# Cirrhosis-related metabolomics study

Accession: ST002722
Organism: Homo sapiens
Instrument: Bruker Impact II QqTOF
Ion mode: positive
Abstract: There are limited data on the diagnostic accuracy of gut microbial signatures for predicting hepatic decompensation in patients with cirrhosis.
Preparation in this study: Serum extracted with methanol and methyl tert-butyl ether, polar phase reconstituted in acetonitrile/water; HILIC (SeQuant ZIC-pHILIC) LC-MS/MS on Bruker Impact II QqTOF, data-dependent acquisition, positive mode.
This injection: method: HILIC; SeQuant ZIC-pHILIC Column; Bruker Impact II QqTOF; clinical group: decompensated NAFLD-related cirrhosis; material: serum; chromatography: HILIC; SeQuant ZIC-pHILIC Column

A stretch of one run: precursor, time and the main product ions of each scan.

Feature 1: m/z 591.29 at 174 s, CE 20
89.06,13
133.09,9
180.11,27
301.13,100
301.16,23
302.13,11
303.18,97
304.18,19
343.17,9
468.26,25
469.27,8
575.47,9
589.31,9
591.33,31

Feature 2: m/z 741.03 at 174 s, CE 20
87.05,23
87.09,24
89.06,100
101.06,35
101.10,17
103.08,48
115.12,16
117.10,18
133.09,71
147.11,51
177.12,25
191.14,29
205.15,24
235.16,15

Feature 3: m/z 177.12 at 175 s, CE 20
132.09,100

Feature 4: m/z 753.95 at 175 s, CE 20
73.03,14
87.05,17
87.08,16
89.06,100
101.06,18
101.10,23
103.08,46
117.09,14
133.09,62
147.11,43
159.14,16
177.12,18
191.13,16
291.19,19

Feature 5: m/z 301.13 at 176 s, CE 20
89.06,100
114.07,11
133.09,47
177.12,13
255.12,11
283.18,58
284.18,10
301.12,7

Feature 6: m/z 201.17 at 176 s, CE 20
67.06,6
79.06,13
81.07,19
93.07,3
95.09,53
97.07,5
105.07,11
123.09,100
125.06,5
141.10,9
151.08,40
169.09,33
187.10,21

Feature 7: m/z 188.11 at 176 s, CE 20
67.06,12
79.06,20
81.07,34
93.07,5
95.09,62
96.09,6
97.07,7
105.07,17
123.09,100
124.09,6
137.06,7
141.10,6
151.08,23
169.09,7

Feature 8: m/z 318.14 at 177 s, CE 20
201.06,100
270.14,27
316.14,32

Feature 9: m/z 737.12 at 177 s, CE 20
87.05,22
87.08,16
89.06,100
101.06,22
101.10,17
103.08,49
129.10,17
133.09,80
147.11,45
159.14,18
177.12,28
191.13,22
205.15,18
734.51,18

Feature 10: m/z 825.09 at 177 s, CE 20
87.08,18
89.06,69
101.10,19
103.08,49
131.11,23
133.09,53
145.13,22
147.11,39
159.14,19
177.12,22
191.13,26
249.18,18
549.50,100
550.50,28

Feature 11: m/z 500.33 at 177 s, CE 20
81.07,29
95.09,33
107.09,21
109.11,43
121.11,48
123.12,25
135.12,25
149.14,33
161.14,21
163.15,27
215.19,19
271.25,100
272.25,19
289.26,27

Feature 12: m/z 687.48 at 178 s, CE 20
87.05,17
89.06,100
101.06,16
103.08,51
117.10,14
133.09,63
147.11,34
177.12,32
191.13,19

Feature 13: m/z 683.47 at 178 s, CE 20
73.03,16
89.06,100
101.06,21
101.10,20
103.08,48
133.09,73
147.11,29
177.12,24
191.13,41
291.19,26
663.46,34
664.47,32
683.48,18

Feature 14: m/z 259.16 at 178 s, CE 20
69.07,26
81.07,22
89.06,13
109.07,37
111.05,20
119.09,13
127.08,20
137.06,100
137.10,13
138.07,10
155.08,71
173.09,67
191.11,10
240.16,12

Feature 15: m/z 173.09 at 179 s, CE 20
81.07,100
109.07,72
137.06,64

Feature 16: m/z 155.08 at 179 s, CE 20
81.07,47
83.05,45
109.07,45
111.05,100

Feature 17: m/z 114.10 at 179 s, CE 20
69.07,12
70.07,12
114.10,100

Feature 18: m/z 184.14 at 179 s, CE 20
67.06,18
79.06,22
81.07,33
89.06,15
93.07,8
95.09,69
97.07,7
105.07,18
111.05,6
123.09,100
141.09,6
151.08,22
169.09,8

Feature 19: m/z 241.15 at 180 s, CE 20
67.06,28
81.07,29
89.06,100
93.07,45
119.09,31
133.09,45

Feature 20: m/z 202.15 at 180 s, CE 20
67.06,5
79.06,16
81.07,17
86.10,5
95.09,52
97.07,5
105.07,11
123.09,100
124.09,6
141.10,9
151.08,44
169.09,38
184.14,7
187.10,24

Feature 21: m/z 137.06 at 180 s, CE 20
81.07,74
109.07,100

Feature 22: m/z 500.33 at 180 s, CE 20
81.07,30
95.09,24
107.09,20
109.11,45
119.09,26
121.11,28
135.12,20
147.12,17
149.14,24
161.14,26
163.15,18
215.19,23
271.25,100
272.25,30

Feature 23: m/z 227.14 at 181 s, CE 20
79.06,57
81.07,92
83.09,58
95.09,100
109.11,60
114.10,85
125.10,62

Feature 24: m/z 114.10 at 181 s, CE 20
69.07,7
70.07,10
79.06,7
96.09,9
114.07,8
114.10,100

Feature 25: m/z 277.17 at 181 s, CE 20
69.07,8
81.07,22
109.07,47
111.05,28
119.09,9
127.08,28
137.06,100
137.10,7
138.07,8
155.08,91
156.08,8
173.09,60
174.09,8
241.15,10

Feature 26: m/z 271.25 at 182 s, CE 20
69.07,15
79.06,11
81.07,22
95.09,47
105.08,12
121.07,5
123.09,100
124.09,8
133.11,4
141.10,10
151.08,40
169.09,38
187.10,30
255.17,17

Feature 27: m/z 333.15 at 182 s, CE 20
241.10,50
255.12,77
283.11,78
301.12,100
315.14,21
333.15,81

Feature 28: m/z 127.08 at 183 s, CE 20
81.07,100

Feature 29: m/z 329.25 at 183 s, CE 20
86.10,100
91.06,24
142.13,79
159.16,42
186.10,27
238.19,30
311.24,40
329.25,97

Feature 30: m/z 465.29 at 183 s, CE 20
135.12,51
149.14,43
163.15,46
257.18,65
271.25,100
411.25,45
428.28,45
429.26,100

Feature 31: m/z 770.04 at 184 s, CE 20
87.08,16
89.06,100
101.06,21
101.10,23
103.08,28
115.12,23
117.10,14
129.10,16
131.12,14
133.09,56
147.11,42
159.14,14
177.12,35
191.13,30

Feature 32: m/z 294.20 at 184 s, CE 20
95.09,24
96.09,34
123.09,85
124.09,100
125.10,42
137.10,26
151.08,26
152.08,33
155.08,26
169.09,28
170.10,42
188.11,32
241.15,44
257.18,46

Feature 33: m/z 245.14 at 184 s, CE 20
95.05,26
95.09,58
105.07,26
107.09,23
113.06,46
123.09,100
141.06,29
149.10,24
151.08,34
159.07,34
169.09,34
177.10,68
195.11,40
213.12,34

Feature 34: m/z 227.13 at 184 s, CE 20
67.06,44
69.07,33
81.07,58
83.09,41
95.09,100
97.11,31
109.11,35
114.10,70
123.08,69

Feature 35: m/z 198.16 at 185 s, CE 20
69.07,35
86.10,100
123.09,22
128.11,31
145.14,64

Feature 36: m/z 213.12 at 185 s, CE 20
69.07,5
81.07,6
89.06,100
90.07,4
93.07,4
97.07,8
107.07,6
107.09,5
133.09,37
134.09,5
151.10,8
195.13,32
196.13,5
198.16,7

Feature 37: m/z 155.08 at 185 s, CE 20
81.07,100
83.05,47
109.07,46
109.08,82
111.05,100
128.07,59

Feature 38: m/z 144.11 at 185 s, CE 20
69.04,69
98.10,30
126.10,100

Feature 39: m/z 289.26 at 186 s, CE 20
69.07,3
79.06,8
81.07,16
95.09,35
105.07,9
123.09,100
124.09,6
141.10,15
151.08,34
169.09,40
187.10,34
255.17,16
257.18,6
273.18,4

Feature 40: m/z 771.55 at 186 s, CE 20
87.05,21
87.08,21
89.06,100
101.06,31
101.10,20
103.08,51
115.12,21
133.09,73
147.11,32
159.14,17
177.12,32
191.13,30
205.15,20

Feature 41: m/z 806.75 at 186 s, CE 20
89.06,100
101.06,26
103.08,40
115.12,18
129.10,18
133.09,65
147.11,43
177.12,20
191.13,28
549.50,26
806.57,19

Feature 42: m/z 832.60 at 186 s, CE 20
87.09,31
89.06,100
101.06,25
103.08,67
115.12,23
133.09,62
147.11,55
159.14,26
177.12,34
191.13,25
575.51,62
576.51,26

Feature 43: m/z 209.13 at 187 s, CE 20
87.05,19
89.06,100
107.08,10
115.04,10
133.09,42
195.13,39

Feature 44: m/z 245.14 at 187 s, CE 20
81.07,27
95.09,46
105.07,19
113.06,26
123.09,100
141.06,23
141.10,12
151.08,25
159.07,15
169.09,15
177.10,31
195.11,13
213.12,16
227.13,14

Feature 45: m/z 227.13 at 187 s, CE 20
67.06,21
79.06,20
81.07,42
95.09,76
97.07,16
105.07,21
114.10,30
123.09,100
151.08,26
191.11,22
227.13,30

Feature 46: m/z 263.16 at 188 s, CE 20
79.06,11
81.07,17
95.09,43
105.07,11
113.06,7
123.09,100
124.09,8
141.06,7
141.10,14
151.08,26
159.07,5
169.09,18
187.10,14
227.13,20

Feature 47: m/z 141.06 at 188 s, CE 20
69.04,44
81.07,97
95.09,100
126.10,70

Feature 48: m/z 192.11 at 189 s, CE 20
81.07,54
89.06,62
109.07,56
111.05,34
128.11,100
130.07,21
137.07,54
155.08,27
173.09,21

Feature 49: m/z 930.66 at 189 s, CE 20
89.06,100
653.56,97

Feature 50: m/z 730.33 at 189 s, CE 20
87.08,14
89.06,100
101.06,23
101.10,15
103.08,40
117.10,14
133.09,63
147.11,31
177.12,12
191.13,12

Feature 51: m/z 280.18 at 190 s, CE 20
81.07,20
85.03,16
95.09,28
105.07,10
121.07,11
123.09,100
141.10,10
151.08,40
156.08,10
169.09,33
187.10,20
225.12,13
227.13,58
245.14,15

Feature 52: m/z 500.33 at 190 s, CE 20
81.07,30
95.09,34
107.09,30
109.11,45
119.09,24
121.11,27
135.12,27
149.14,28
161.14,22
163.15,23
215.18,21
271.25,100
272.25,21
289.26,23

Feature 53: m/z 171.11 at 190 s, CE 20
67.06,40
79.06,88
81.07,52
93.07,30
95.09,100
97.07,36
105.07,18
107.09,22
109.07,19
114.10,19
123.09,100
125.06,34
153.10,24
169.09,19

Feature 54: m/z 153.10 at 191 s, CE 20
67.06,35
81.07,57
95.09,31
105.07,39
109.08,76
111.05,50
123.09,100
128.08,47

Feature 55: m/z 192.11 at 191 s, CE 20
81.07,62
89.06,27
109.07,58
111.05,27
127.08,23
128.11,100
130.07,29
137.07,49
155.08,49

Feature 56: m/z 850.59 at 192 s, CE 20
87.08,6
89.06,14
103.08,13
133.09,15
147.11,8
177.12,6
191.13,6
575.51,100
576.52,33
577.53,42
578.53,10
835.55,16
836.55,7
837.56,8

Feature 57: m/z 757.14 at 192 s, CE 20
87.05,22
87.08,29
89.06,100
101.10,24
103.08,54
131.11,19
133.09,69
145.13,17
147.11,43
159.14,19
177.12,32
191.13,32
205.15,17

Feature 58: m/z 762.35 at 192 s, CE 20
87.05,18
87.08,17
89.06,100
101.06,19
101.10,24
103.08,52
133.09,71
147.11,39
159.14,24
177.12,29
191.13,31
205.15,18

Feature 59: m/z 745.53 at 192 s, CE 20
87.05,21
87.08,27
89.06,100
101.06,19
101.10,29
103.08,72
117.10,20
133.09,69
147.11,52
177.12,33
191.13,36
205.15,18

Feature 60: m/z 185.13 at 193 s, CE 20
67.06,8
79.06,23
81.07,37
95.09,52
98.06,37
100.08,13
105.07,12
123.09,100
125.11,10
126.10,55
151.08,21
169.09,13

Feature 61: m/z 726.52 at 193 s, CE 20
87.08,18
89.06,100
101.06,25
101.10,16
103.08,50
115.12,15
129.10,16
133.09,69
145.13,15
147.11,20
177.12,23
191.13,25
205.15,18
333.15,26

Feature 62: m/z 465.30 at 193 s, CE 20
187.10,49
257.18,60
271.25,100
429.26,58

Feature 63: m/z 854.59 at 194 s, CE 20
89.06,24
103.08,11
133.09,11
147.11,6
575.51,100
576.52,45
577.53,67
578.53,31
579.54,9
835.54,17
836.54,6
837.56,11

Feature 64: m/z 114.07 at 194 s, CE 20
70.07,19
114.07,18
114.10,100

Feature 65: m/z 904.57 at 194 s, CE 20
89.06,5
133.09,3
625.53,8
626.53,5
627.54,100
628.55,42
629.56,26
630.56,11
887.58,14
888.58,8
889.59,4
904.61,5

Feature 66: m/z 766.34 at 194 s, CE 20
87.05,25
87.08,22
89.06,100
101.10,26
103.08,73
115.12,20
117.10,22
133.09,85
145.13,19
147.11,35
177.12,20
191.13,40
235.16,19

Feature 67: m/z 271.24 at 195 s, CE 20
69.07,16
79.06,21
81.07,33
95.09,64
105.07,19
123.09,100
141.10,15
151.08,42
169.09,46
187.10,35
255.17,30
271.25,18

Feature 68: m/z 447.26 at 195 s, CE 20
137.07,23
155.08,21
173.09,26
227.13,30
229.15,100
239.17,23
241.15,24
243.16,18
257.18,70
397.23,33
411.25,69
412.25,22
415.24,58
429.25,31

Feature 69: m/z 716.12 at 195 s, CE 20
87.05,17
89.06,100
101.06,22
103.08,51
133.09,78
145.13,21
147.11,36
161.12,19
177.12,22
191.13,22

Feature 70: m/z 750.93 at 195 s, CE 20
87.05,18
89.06,100
101.06,20
101.10,16
103.08,48
133.09,57
145.13,13
147.11,45
161.12,15
177.12,29
191.13,24
205.15,21

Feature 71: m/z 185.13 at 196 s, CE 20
70.07,4
79.06,4
81.07,3
95.09,9
98.06,41
100.08,10
123.09,17
125.11,12
126.10,100
127.10,8
143.12,10
151.08,5
185.13,9

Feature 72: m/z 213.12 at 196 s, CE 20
89.06,100
133.09,43
177.10,41
195.13,34

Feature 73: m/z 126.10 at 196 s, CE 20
98.06,68
126.10,100

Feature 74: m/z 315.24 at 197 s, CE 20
70.07,36
86.10,28
126.10,53
128.11,49
145.14,50
269.14,73
297.13,39
297.22,45
315.14,100
315.24,41

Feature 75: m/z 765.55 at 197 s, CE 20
87.05,29
87.08,26
89.06,100
101.06,28
101.10,30
103.08,79
115.12,31
117.10,22
129.10,25
133.09,79
147.11,50
159.14,25
177.12,34
191.13,21

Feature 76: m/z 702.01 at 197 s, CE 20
87.05,36
87.08,29
89.06,100
101.10,25
103.08,67
133.09,75
147.11,25
177.12,24
191.13,26

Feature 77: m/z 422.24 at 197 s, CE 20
69.07,10
125.10,18
153.10,16
171.11,19
171.14,16
199.10,14
215.14,9
257.18,61
258.18,10
369.20,39
387.21,100
388.21,17

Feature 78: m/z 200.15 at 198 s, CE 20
123.09,100
140.11,70
151.08,69
200.15,79

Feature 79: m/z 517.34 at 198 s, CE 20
229.15,18
257.18,19
464.29,100
465.30,30
482.30,28
485.32,55
500.31,20

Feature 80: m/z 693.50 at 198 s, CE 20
89.06,100
101.06,28
103.08,42
133.09,73
147.11,50
177.12,28
191.13,45
205.15,23

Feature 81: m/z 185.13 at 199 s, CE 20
70.07,4
98.06,38
100.08,8
123.09,5
125.11,13
126.10,100
127.10,6
143.12,12
185.13,10

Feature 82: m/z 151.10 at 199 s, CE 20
89.06,74
95.09,35
105.07,38
123.09,100

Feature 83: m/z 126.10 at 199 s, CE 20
69.04,23
70.07,50
98.06,73
126.10,100

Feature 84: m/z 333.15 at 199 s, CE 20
174.10,23
231.12,16
255.12,15
301.13,21
315.14,23
333.15,100

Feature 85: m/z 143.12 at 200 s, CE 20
98.06,70
126.10,100

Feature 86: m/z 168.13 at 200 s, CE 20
67.06,7
79.06,17
81.07,8
89.06,100
95.09,22
97.07,7
105.07,6
123.09,15
125.06,6
133.09,7
151.10,20

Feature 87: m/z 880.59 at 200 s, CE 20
89.06,11
103.08,6
133.09,11
147.10,7
600.52,22
601.53,37
602.53,20
603.54,100
604.55,43
605.55,27
606.56,8
861.56,7
863.58,17
864.58,8

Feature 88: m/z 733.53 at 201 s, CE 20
73.03,17
87.05,25
87.08,22
89.06,100
101.06,23
101.10,25
103.08,58
115.12,18
133.09,78
147.11,40
177.12,36
191.13,30
205.15,27
733.53,22

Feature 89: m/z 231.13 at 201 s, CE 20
85.03,58
93.07,69
107.09,40
110.06,66
135.09,47
149.10,56
152.08,100
177.10,67
199.10,39
231.13,29

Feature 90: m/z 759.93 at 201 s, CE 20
87.05,16
89.06,100
101.06,19
101.10,27
103.08,38
133.09,83
145.13,16
147.11,39
159.14,20
177.12,23
191.13,29

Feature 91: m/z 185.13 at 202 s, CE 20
98.06,33
100.08,8
125.11,16
126.10,100
127.10,8
143.12,13
185.13,9
